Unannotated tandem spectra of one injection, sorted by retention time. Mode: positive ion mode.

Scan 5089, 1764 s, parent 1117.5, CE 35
strong (>30%): 455.0 473.4 577.3 613.3 628.1 631.0 644.2 671.2 692.5 761.6 779.4 891.2 937.1 955.4 967.2 1064.8 1073.2 1099.2

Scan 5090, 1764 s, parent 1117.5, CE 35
strong (>30%): 437.7 455.6 585.3 613.2 613.9 631.2 649.2 725.1 761.3 902.4 936.2
medium (5-30%): 464.8 472.9 641.4 744.2 792.4 840.8 1074.8

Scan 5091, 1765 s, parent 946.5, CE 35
strong (>30%): 457.0 473.0 767.0 902.0 928.7
medium (5-30%): 381.1 409.6 411.5 427.1 455.2 612.8 616.6 634.2 645.5 658.1 733.8 738.9 833.2

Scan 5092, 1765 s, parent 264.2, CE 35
strong (>30%): 219.2

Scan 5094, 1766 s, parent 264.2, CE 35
strong (>30%): 219.2
weak (<5%): 220.3

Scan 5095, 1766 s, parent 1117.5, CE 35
strong (>30%): 437.3 455.4 567.4 587.3 595.5 613.4 631.4 901.6 936.8 954.8 981.4 1073.6
medium (5-30%): 756.7 761.0 955.4 1027.2 1049.0 1053.5

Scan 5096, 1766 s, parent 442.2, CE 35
strong (>30%): 176.8 249.1 351.2 368.9 424.4
medium (5-30%): 201.1 231.1 247.1 275.2 276.0 317.2 333.0 350.6 354.2 379.2 406.5 423.3 425.2

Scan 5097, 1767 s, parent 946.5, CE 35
strong (>30%): 427.1 455.3 473.3 635.2 767.1 769.9 929.0
medium (5-30%): 325.4 351.3 456.9 517.8 639.6 647.3 764.3 797.0 887.4 926.9 927.9

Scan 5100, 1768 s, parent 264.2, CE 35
strong (>30%): 219.2

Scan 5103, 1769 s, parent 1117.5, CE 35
strong (>30%): 613.4 641.1 724.3 743.2 954.6 981.2 988.9 1040.1 1055.5
medium (5-30%): 446.8 472.2 490.4 546.6 744.3 745.1 761.4 1067.3 1071.1

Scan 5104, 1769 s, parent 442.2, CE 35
strong (>30%): 176.9 249.2 351.0 368.7 424.5
medium (5-30%): 195.2 201.1 247.0 248.5 275.1 275.9 317.0 333.1 354.0 369.4 379.4 398.4 423.3

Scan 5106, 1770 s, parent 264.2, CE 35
strong (>30%): 219.2
weak (<5%): 220.2

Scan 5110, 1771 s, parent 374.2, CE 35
strong (>30%): 235.0 356.9
medium (5-30%): 253.1 339.0
weak (<5%): 358.1

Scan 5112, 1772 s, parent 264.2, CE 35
strong (>30%): 219.2

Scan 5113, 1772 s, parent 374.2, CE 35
strong (>30%): 235.1 357.0
medium (5-30%): 253.2 339.0
weak (<5%): 358.2

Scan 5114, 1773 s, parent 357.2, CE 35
strong (>30%): 235.0 253.0
medium (5-30%): 338.6 339.3
weak (<5%): 207.1 321.3

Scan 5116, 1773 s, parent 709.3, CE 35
strong (>30%): 677.2
medium (5-30%): 469.2 552.3 554.4 586.3 645.2 659.2 664.1 676.5 691.3
weak (<5%): 443.2 646.2 663.1 690.4

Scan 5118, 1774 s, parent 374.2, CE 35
strong (>30%): 357.0
medium (5-30%): 235.0 253.1 339.0
weak (<5%): 358.0

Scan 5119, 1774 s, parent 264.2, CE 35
strong (>30%): 219.2

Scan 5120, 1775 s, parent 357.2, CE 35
strong (>30%): 235.0 253.0 339.3
medium (5-30%): 338.5
weak (<5%): 207.2 321.3

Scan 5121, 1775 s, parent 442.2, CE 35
strong (>30%): 176.8 249.0 350.9 368.8 423.5 424.5
medium (5-30%): 159.2 231.0 247.1 265.4 275.8 293.9 317.1 339.2 379.3 396.3 397.2 419.1

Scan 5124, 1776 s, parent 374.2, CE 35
strong (>30%): 357.0
medium (5-30%): 235.0 253.1 338.9
weak (<5%): 311.3 355.3 358.1

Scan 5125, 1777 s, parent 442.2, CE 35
strong (>30%): 177.1 368.9 423.5 424.6
medium (5-30%): 176.4 231.0 248.5 249.1 265.2 275.4 317.0 350.5 351.1 354.0 361.2 368.2 379.3 397.4

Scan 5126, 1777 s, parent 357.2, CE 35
strong (>30%): 235.0 253.0 339.3
medium (5-30%): 321.3 338.7

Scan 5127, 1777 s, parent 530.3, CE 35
strong (>30%): 259.0 276.9 291.2 295.2
medium (5-30%): 159.0 193.0 198.1 199.1 217.1 222.9 233.1 241.1 250.1 294.5 311.0 363.8 422.9 442.2

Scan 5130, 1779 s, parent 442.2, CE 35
strong (>30%): 177.0 368.9 423.3 424.5
medium (5-30%): 176.3 231.1 247.1 248.5 249.1 317.1 351.1 368.3 379.2 395.4 397.3 422.2
weak (<5%): 350.4 389.2

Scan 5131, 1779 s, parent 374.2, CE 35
strong (>30%): 235.1 357.0
medium (5-30%): 253.1 311.3 339.1 356.4 358.3
weak (<5%): 310.3 329.0 338.4 355.3

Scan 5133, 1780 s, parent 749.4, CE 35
strong (>30%): 419.4 421.3 465.3
medium (5-30%): 417.3 437.1 447.0 464.4 483.4 523.3 645.1 663.1 685.3 703.4 704.7 705.6 717.4 730.6 731.5

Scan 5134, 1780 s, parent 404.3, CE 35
strong (>30%): 341.3
medium (5-30%): 323.3 359.1
weak (<5%): 369.3 386.3

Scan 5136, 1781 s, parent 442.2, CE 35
strong (>30%): 176.8 249.0 351.2 369.0 423.4 424.2 424.9
medium (5-30%): 231.1 247.3 317.1 368.3 371.1 379.3 389.1 395.2 396.1 397.2 406.6

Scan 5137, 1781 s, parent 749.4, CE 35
strong (>30%): 419.4 421.4 437.2 465.3 483.2 645.3 705.1 730.6
medium (5-30%): 231.1 353.3 391.5 455.2 593.1 605.7 661.3 663.5 703.3 731.5

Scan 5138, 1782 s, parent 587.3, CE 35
strong (>30%): 419.4 421.4 465.2 483.4 543.4 569.0
medium (5-30%): 247.4 248.9 319.3 339.3 353.2 425.3 436.8 437.5 447.3 501.4 525.2 541.1

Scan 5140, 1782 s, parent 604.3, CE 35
strong (>30%): 586.8
medium (5-30%): 231.2 293.1 310.5 311.1 320.6 335.3 347.2 431.5 451.0 481.3 541.3 557.8 559.8 560.5 568.7 569.5 585.8

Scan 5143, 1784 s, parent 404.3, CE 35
strong (>30%): 341.2
medium (5-30%): 359.1
weak (<5%): 323.3 369.3 386.3

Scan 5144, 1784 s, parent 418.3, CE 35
strong (>30%): 337.3 355.2
medium (5-30%): 373.2

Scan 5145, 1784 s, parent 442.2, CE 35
strong (>30%): 231.1 248.9 285.2 351.2 368.8 379.3 389.1 397.3 423.6 424.4
medium (5-30%): 176.9 247.1 267.3 316.9 350.6 354.2 361.3 406.7

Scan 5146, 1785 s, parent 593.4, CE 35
strong (>30%): 549.1 575.5
medium (5-30%): 287.1 289.2 309.2 327.2 345.2 347.1 423.8 447.4 461.5 505.4 547.4 557.1 561.5 565.2 569.9 574.8

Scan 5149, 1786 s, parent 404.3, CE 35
strong (>30%): 341.2
medium (5-30%): 323.2 358.5 359.2
weak (<5%): 386.3

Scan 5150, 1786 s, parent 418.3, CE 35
strong (>30%): 337.3 355.2
medium (5-30%): 373.2

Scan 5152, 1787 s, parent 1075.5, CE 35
strong (>30%): 311.1 493.3 531.3 534.2 707.4 751.5 756.6 869.4 876.6 897.8 911.5 947.9 979.2 986.1 1031.6 1032.2 1044.5 1058.5

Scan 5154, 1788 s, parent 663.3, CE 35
strong (>30%): 646.0
medium (5-30%): 302.2 313.2 345.1 476.1 540.3 629.2 630.3 631.3
weak (<5%): 301.2 477.2 478.3 597.2 614.2 644.5

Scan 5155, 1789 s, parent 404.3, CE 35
strong (>30%): 341.3
medium (5-30%): 323.3 359.2
weak (<5%): 386.2

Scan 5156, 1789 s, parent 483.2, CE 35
strong (>30%): 319.0 337.0 375.0 427.0 464.5 465.3
medium (5-30%): 231.2 235.1 248.9 391.4 393.3 408.6 409.2 419.3 423.3 437.2 439.4 447.3

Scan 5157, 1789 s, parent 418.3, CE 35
strong (>30%): 337.3 355.2
medium (5-30%): 373.2
weak (<5%): 372.6

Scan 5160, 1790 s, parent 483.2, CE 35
strong (>30%): 319.2 337.0 408.9 427.0 464.5 465.3
medium (5-30%): 216.9 231.0 235.0 248.9 336.3 375.1 391.0 393.0 429.2 437.2 447.3 463.5

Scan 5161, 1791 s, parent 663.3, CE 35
strong (>30%): 477.2 540.3 631.2 645.4 646.2
medium (5-30%): 302.3 313.2 345.2 476.3 478.3 508.2 510.2 524.3 598.3 599.3 613.6 617.1 630.2

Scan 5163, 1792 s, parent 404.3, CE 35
strong (>30%): 341.2
medium (5-30%): 323.3 359.1
weak (<5%): 358.5 369.1 386.4

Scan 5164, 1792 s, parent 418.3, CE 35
strong (>30%): 337.3 355.2
medium (5-30%): 373.2
weak (<5%): 400.1

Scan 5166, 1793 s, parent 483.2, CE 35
strong (>30%): 249.0 319.0 337.1 391.1 393.1 409.0 426.9 447.0 464.3 465.1
medium (5-30%): 217.2 231.1 234.7 235.3 336.5 375.1 429.0 437.2

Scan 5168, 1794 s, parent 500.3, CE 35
strong (>30%): 482.4 483.1
medium (5-30%): 249.1 251.3 273.3 277.4 378.9 382.3 403.3 419.2 427.1 437.2 454.0 455.2 456.2 459.3 465.3 481.4

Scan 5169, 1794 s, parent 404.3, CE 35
strong (>30%): 341.3
medium (5-30%): 323.3 359.2
weak (<5%): 386.1

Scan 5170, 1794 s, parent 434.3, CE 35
strong (>30%): 353.2 371.2
medium (5-30%): 335.3 389.2 416.1

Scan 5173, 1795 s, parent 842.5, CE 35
strong (>30%): 275.4 484.4 506.3 549.2 589.2 633.2 634.3 635.2 711.4 796.5 824.4
medium (5-30%): 277.4 545.0 558.5 645.3 727.7 735.6 810.3

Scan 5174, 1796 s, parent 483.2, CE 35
strong (>30%): 217.2 235.2 319.0 337.0 409.2 437.1 439.4 464.8 465.4
medium (5-30%): 379.4 383.8 391.3 419.0 421.1 426.9 438.5 447.3 448.0

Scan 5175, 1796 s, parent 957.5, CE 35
strong (>30%): 431.2 763.8 824.9 836.9 913.3 939.3
medium (5-30%): 271.3 506.3 613.1 618.8 645.9 690.9 728.4 786.7 795.0 807.5 810.5 907.6

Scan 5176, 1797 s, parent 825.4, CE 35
strong (>30%): 513.4 531.4 781.2 807.2
medium (5-30%): 264.1 350.0 444.4 457.1 473.2 519.5 630.2 632.3 663.0 668.5 739.4 750.4 784.8 793.2

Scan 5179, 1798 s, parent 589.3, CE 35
strong (>30%): 545.3 571.3
medium (5-30%): 277.4 279.3 323.3 341.2 399.3 422.9 503.1 504.0 517.4 529.5 535.4 543.1 544.0 553.7 558.5 580.5

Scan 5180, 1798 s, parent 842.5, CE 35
strong (>30%): 634.2 645.2 663.2 824.6
medium (5-30%): 275.3 323.1 348.2 470.7 577.0 616.1 635.2 757.7 761.4 792.6 793.7 797.7 799.6 806.8

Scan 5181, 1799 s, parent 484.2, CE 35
strong (>30%): 145.2 231.1 375.1 377.1 392.8
medium (5-30%): 153.1 159.0 213.0 228.9 249.2 273.0 317.1 352.7 356.9 361.2 374.5 392.1 466.3

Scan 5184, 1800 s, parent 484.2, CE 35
strong (>30%): 145.0 231.0 237.3 375.0 392.8 465.1
medium (5-30%): 153.0 229.1 249.1 337.0 361.2 377.2 391.1 409.0 426.8 439.4 466.3 467.3

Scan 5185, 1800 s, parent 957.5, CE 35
strong (>30%): 436.7 619.4 767.6 769.6 811.2 867.5 871.6 913.4 939.2
medium (5-30%): 455.3 487.7 587.3 613.3 781.5 879.3 894.3 895.3 915.3

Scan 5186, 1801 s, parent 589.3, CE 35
strong (>30%): 545.3 571.3
medium (5-30%): 277.1 283.2 375.3 403.4 427.4 453.4 462.8 501.2 507.5 529.4 530.4 543.7 552.7 553.7 557.3 579.8

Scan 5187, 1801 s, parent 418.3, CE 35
strong (>30%): 337.4 355.3
medium (5-30%): 373.0

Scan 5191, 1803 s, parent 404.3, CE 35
strong (>30%): 341.2
medium (5-30%): 323.2 359.1
weak (<5%): 386.3

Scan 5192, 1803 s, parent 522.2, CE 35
strong (>30%): 399.2 401.2 490.1
medium (5-30%): 477.4
weak (<5%): 400.3 503.3 504.3

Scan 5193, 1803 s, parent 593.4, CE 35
strong (>30%): 575.2
medium (5-30%): 327.4 495.6 521.5 547.3 549.3 557.2 561.2
weak (<5%): 287.2 291.4 345.3 431.5 525.2 529.2 535.3 570.0

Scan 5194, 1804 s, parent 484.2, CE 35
strong (>30%): 145.1 375.1 377.2 392.9 421.1 466.2
medium (5-30%): 153.0 213.2 229.1 230.9 235.2 361.3 374.4 438.1 439.5 448.6 452.4 465.3

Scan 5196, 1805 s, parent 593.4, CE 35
strong (>30%): 575.1
medium (5-30%): 539.2 556.7 557.3 574.4
weak (<5%): 521.1 560.1 573.4

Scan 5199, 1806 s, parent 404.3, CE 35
strong (>30%): 341.2
medium (5-30%): 323.3 359.2
weak (<5%): 358.5 386.3

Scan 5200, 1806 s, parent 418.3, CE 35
strong (>30%): 337.2 355.2
medium (5-30%): 373.0

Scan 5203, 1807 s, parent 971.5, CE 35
strong (>30%): 661.7 825.2 829.3 906.4 927.2 939.5 953.3
medium (5-30%): 389.5 527.4 539.2 548.1 613.0 644.8 748.4 848.2 876.1 895.4 909.4

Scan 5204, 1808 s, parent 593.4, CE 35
strong (>30%): 575.3
medium (5-30%): 287.3 289.2 309.4 327.0 491.4 511.2 520.3 521.3 547.4 549.5 551.6 557.3 561.2 561.8 574.7
weak (<5%): 389.0 556.3

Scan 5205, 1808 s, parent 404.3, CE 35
strong (>30%): 341.3
medium (5-30%): 359.1
weak (<5%): 323.3 386.3

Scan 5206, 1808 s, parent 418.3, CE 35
strong (>30%): 337.3 355.2
medium (5-30%): 373.2
weak (<5%): 400.4

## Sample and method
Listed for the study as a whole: Medicago truncatula, blank sample
Acquired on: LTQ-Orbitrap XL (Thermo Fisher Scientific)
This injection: treatment: Unlabeled; cultivar: Jemalong A17; tissue: shoot
Title: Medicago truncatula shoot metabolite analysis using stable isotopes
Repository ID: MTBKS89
